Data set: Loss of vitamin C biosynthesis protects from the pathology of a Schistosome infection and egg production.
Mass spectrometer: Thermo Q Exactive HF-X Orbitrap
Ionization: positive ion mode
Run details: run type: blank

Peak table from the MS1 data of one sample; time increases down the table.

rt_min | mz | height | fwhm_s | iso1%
6.30 | 179.063 | 4.7e4 | 12 | -
6.32 | 131.162 | 4.0e5 | 7 | -
6.32 | 112.075 | 9.3e4 | 5 | -
6.32 | 322.076 | 7.3e4 | 20 | -
6.32 | 138.054 | 5.7e4 | 14 | -
6.34 | 315.017 | 1.3e5 | 21 | -
6.34 | 240.103 | 1.1e5 | 12 | -
6.34 | 143.081 | 9.2e4 | 20 | -
6.34 | 102.034 | 8.9e4 | 7 | -
6.34 | 130.131 | 6.5e4 | 6 | -
6.34 | 236.149 | 4.8e4 | 9 | -
6.34 | 151.096 | 4.4e4 | 10 | -
6.36 | 199.180 | 8.8e5 | 8 | 9
6.36 | 158.092 | 1.0e5 | 17 | -
6.36 | 155.154 | 8.3e4 | 12 | -
6.36 | 200.139 | 3.8e4 | 5 | -
6.38 | 194.117 | 8.2e5 | 9 | 5
6.38 | 123.117 | 8.1e4 | 10 | -
6.38 | 537.140 | 7.8e4 | 15 | -
6.38 | 182.190 | 7.2e4 | 12 | -
6.38 | 251.053 | 6.1e4 | 16 | -
6.38 | 452.320 | 4.3e4 | 23 | -
6.38 | 350.185 | 3.7e4 | 6 | -
6.40 | 298.154 | 9.4e5 | 13 | -
6.40 | 477.203 | 6.6e5 | 9 | 21
6.40 | 302.113 | 2.4e5 | 19 | -
6.40 | 84.081 | 2.0e5 | 21 | -
6.40 | 450.192 | 1.5e5 | 12 | -
6.40 | 185.128 | 1.4e5 | 6 | -
6.40 | 192.138 | 9.8e4 | 6 | -
6.40 | 543.148 | 9.4e4 | 14 | -
6.42 | 360.179 | 1.4e5 | 8 | -
6.42 | 199.038 | 6.5e4 | 15 | -
6.42 | 132.121 | 5.0e4 | 15 | -
6.44 | 165.050 | 8.2e5 | 9 | -
6.44 | 299.043 | 6.6e5 | 21 | 13
6.44 | 499.185 | 6.2e5 | 10 | 23
6.44 | 521.167 | 2.0e5 | 12 | -
6.44 | 515.158 | 1.5e5 | 8 | -
6.44 | 559.122 | 1.2e5 | 13 | -
6.44 | 133.097 | 1.1e5 | 7 | -
6.44 | 252.048 | 7.4e4 | 8 | -
6.46 | 239.176 | 6.5e4 | 13 | -
6.46 | 73.076 | 3.4e4 | 13 | -
6.47 | 90.091 | 8.5e5 | 10 | -
6.47 | 102.127 | 4.7e5 | 6 | -
6.47 | 239.110 | 4.1e5 | 7 | -
6.47 | 239.036 | 1.7e5 | 19 | -
6.47 | 241.109 | 1.6e5 | 21 | -
6.47 | 140.068 | 1.5e5 | 7 | -
6.47 | 117.785 | 1.4e5 | 5 | -
6.47 | 117.069 | 9.6e4 | 12 | -
6.47 | 77.872 | 6.1e4 | 17 | -
6.47 | 521.154 | 5.9e4 | 9 | -
6.47 | 113.129 | 5.8e4 | 8 | -
6.47 | 194.153 | 5.3e4 | 8 | -
6.47 | 109.101 | 4.9e4 | 8 | -
6.47 | 194.129 | 3.9e4 | 8 | -
6.49 | 162.129 | 2.3e5 | 7 | -
6.49 | 136.112 | 6.4e4 | 7 | -
6.51 | 79.990 | 6.9e5 | 13 | -
6.51 | 239.113 | 3.0e5 | 5 | -
6.51 | 166.051 | 2.4e5 | 6 | -
6.51 | 116.107 | 1.9e5 | 7 | -
6.51 | 318.078 | 1.5e5 | 8 | -
6.51 | 351.205 | 9.7e4 | 7 | -
6.51 | 302.101 | 7.3e4 | 14 | -
6.51 | 113.085 | 5.0e4 | 5 | -
6.51 | 212.118 | 4.7e4 | 5 | -
6.51 | 324.095 | 4.6e4 | 8 | -
6.53 | 200.164 | 2.3e5 | 7 | -
6.53 | 111.091 | 2.1e5 | 6 | -
6.53 | 101.107 | 1.6e5 | 5 | -
6.53 | 156.042 | 7.7e4 | 27 | -
6.53 | 332.330 | 4.8e4 | 9 | -
6.53 | 146.980 | 4.7e4 | 5 | -
6.57 | 94.045 | 1.5e5 | 37 | -
6.57 | 111.039 | 3.4e4 | 8 | -
6.59 | 104.992 | 5.3e5 | 9 | -
6.63 | 206.077 | 8.1e5 | 8 | 7
6.63 | 97.076 | 7.5e5 | 6 | -
6.63 | 222.054 | 6.6e5 | 7 | 6
6.63 | 140.002 | 4.4e5 | 12 | -
6.63 | 166.051 | 3.8e5 | 8 | -
6.63 | 183.061 | 3.8e5 | 12 | -
6.63 | 123.044 | 3.8e5 | 5 | 5
6.63 | 178.133 | 3.7e5 | 7 | -
6.63 | 154.004 | 3.0e5 | 9 | -
6.63 | 111.091 | 1.2e5 | 6 | -
6.63 | 139.017 | 9.6e4 | 5 | -
6.63 | 195.031 | 9.2e4 | 20 | -
6.63 | 179.053 | 5.3e4 | 9 | -
6.63 | 164.067 | 4.6e4 | 11 | -
6.63 | 107.049 | 3.4e4 | 6 | -
6.65 | 136.075 | 8.9e5 | 12 | 4
6.65 | 136.061 | 6.3e5 | 20 | -
6.65 | 91.054 | 4.8e5 | 13 | 7
6.65 | 199.001 | 3.6e5 | 15 | -
6.65 | 222.004 | 3.1e5 | 11 | -
6.65 | 208.990 | 2.7e5 | 9 | -
6.65 | 199.038 | 2.5e5 | 11 | 7
6.65 | 144.927 | 2.4e5 | 30 | -
6.65 | 78.956 | 2.2e5 | 20 | -
6.65 | 120.966 | 1.4e5 | 7 | -
6.65 | 160.901 | 1.3e5 | 34 | -
6.65 | 247.003 | 1.1e5 | 13 | -
6.65 | 200.996 | 1.1e5 | 16 | -
6.65 | 147.044 | 1.0e5 | 8 | -
6.65 | 124.024 | 9.1e4 | 11 | -
6.65 | 136.940 | 8.4e4 | 6 | -
6.65 | 95.049 | 8.3e4 | 12 | -
6.65 | 241.049 | 7.2e4 | 7 | -
6.65 | 200.022 | 7.1e4 | 13 | -
6.65 | 225.071 | 6.9e4 | 11 | -
6.65 | 146.018 | 6.8e4 | 15 | -
6.65 | 158.012 | 6.5e4 | 11 | -
6.65 | 185.021 | 6.4e4 | 6 | -
6.65 | 186.995 | 6.0e4 | 6 | -
6.65 | 163.968 | 5.5e4 | 11 | -
6.65 | 89.079 | 5.2e4 | 13 | -
6.65 | 166.097 | 5.0e4 | 5 | -
6.65 | 202.969 | 4.9e4 | 6 | -
6.65 | 242.018 | 4.3e4 | 12 | -
6.65 | 99.091 | 4.0e4 | 44 | -
6.65 | 85.076 | 4.0e4 | 12 | -
6.65 | 97.991 | 3.9e4 | 7 | -
6.65 | 207.992 | 3.4e4 | 13 | -
6.67 | 140.002 | 4.3e5 | 12 | -
6.67 | 262.981 | 8.6e4 | 8 | -
6.67 | 278.954 | 5.4e4 | 9 | -
6.67 | 263.060 | 5.3e4 | 11 | -
6.67 | 160.133 | 4.8e4 | 7 | -
6.67 | 98.975 | 4.3e4 | 11 | -
6.67 | 419.275 | 4.2e4 | 6 | -
6.67 | 196.003 | 4.0e4 | 12 | -
6.67 | 164.128 | 3.8e4 | 15 | -
6.67 | 286.052 | 3.8e4 | 5 | -
6.67 | 279.038 | 3.7e4 | 13 | -
6.67 | 327.079 | 3.4e4 | 8 | -
6.69 | 146.117 | 7.7e4 | 11 | -
6.69 | 118.065 | 6.5e4 | 12 | -
6.71 | 123.044 | 3.1e5 | 6 | 6
6.71 | 119.049 | 1.4e5 | 9 | -
6.71 | 226.044 | 9.1e4 | 11 | -
6.71 | 185.059 | 3.4e4 | 11 | -
6.77 | 139.050 | 1.9e5 | 7 | -
6.77 | 244.128 | 7.6e4 | 6 | -
6.77 | 215.175 | 4.5e4 | 12 | -
6.79 | 239.105 | 8.8e5 | 5 | -
6.79 | 261.087 | 1.1e5 | 4 | -
6.79 | 277.061 | 9.3e4 | 6 | -
6.86 | 138.055 | 4.2e4 | 27 | -
6.90 | 218.113 | 4.6e4 | 8 | -
6.90 | 76.076 | 4.5e4 | 10 | -
6.92 | 140.068 | 7.9e4 | 19 | -
6.92 | 156.042 | 6.2e4 | 7 | -
6.92 | 195.122 | 4.6e4 | 6 | -
6.92 | 248.123 | 3.8e4 | 8 | -
6.92 | 175.089 | 3.8e4 | 5 | -
6.94 | 79.990 | 8.7e5 | 10 | -
6.94 | 105.042 | 7.5e5 | 13 | -
6.94 | 176.139 | 1.9e5 | 10 | -
6.94 | 140.002 | 1.9e5 | 21 | -
6.94 | 87.092 | 8.8e4 | 12 | -
6.94 | 72.081 | 7.2e4 | 20 | -
6.94 | 224.128 | 6.4e4 | 6 | -
6.94 | 166.097 | 4.6e4 | 21 | -
6.94 | 391.283 | 3.8e4 | 23 | -
6.96 | 124.087 | 4.1e5 | 8 | -
6.96 | 230.113 | 2.5e5 | 6 | -
6.96 | 128.953 | 2.4e5 | 34 | -
6.96 | 170.092 | 1.2e5 | 10 | -
6.96 | 207.097 | 1.1e5 | 6 | -
6.96 | 177.086 | 9.3e4 | 6 | -
6.96 | 127.050 | 9.2e4 | 5 | -
6.96 | 175.107 | 8.8e4 | 7 | -
6.96 | 122.078 | 8.5e4 | 7 | -
6.96 | 227.113 | 8.2e4 | 6 | -
6.96 | 122.056 | 7.6e4 | 7 | -
6.96 | 414.319 | 6.4e4 | 6 | -
6.96 | 257.124 | 6.2e4 | 7 | -
6.96 | 153.065 | 4.6e4 | 10 | -
6.96 | 137.071 | 3.9e4 | 13 | -
6.96 | 182.190 | 3.7e4 | 8 | -
6.96 | 699.254 | 3.7e4 | 7 | -
6.96 | 388.126 | 3.6e4 | 10 | -
6.96 | 108.044 | 3.5e4 | 15 | -
6.98 | 270.147 | 1.7e5 | 6 | -
6.98 | 213.123 | 1.6e5 | 6 | -
6.98 | 187.126 | 1.2e5 | 14 | -
6.98 | 205.068 | 1.1e5 | 8 | -
6.98 | 159.076 | 5.7e4 | 6 | -
6.98 | 153.063 | 4.9e4 | 19 | -
6.98 | 94.065 | 4.7e4 | 15 | -
6.98 | 195.122 | 4.6e4 | 5 | -
6.98 | 152.070 | 4.5e4 | 8 | -
6.98 | 103.086 | 4.4e4 | 28 | -
6.98 | 292.035 | 4.3e4 | 12 | -
6.98 | 281.112 | 3.6e4 | 7 | -
7.00 | 122.056 | 8.9e4 | 37 | -
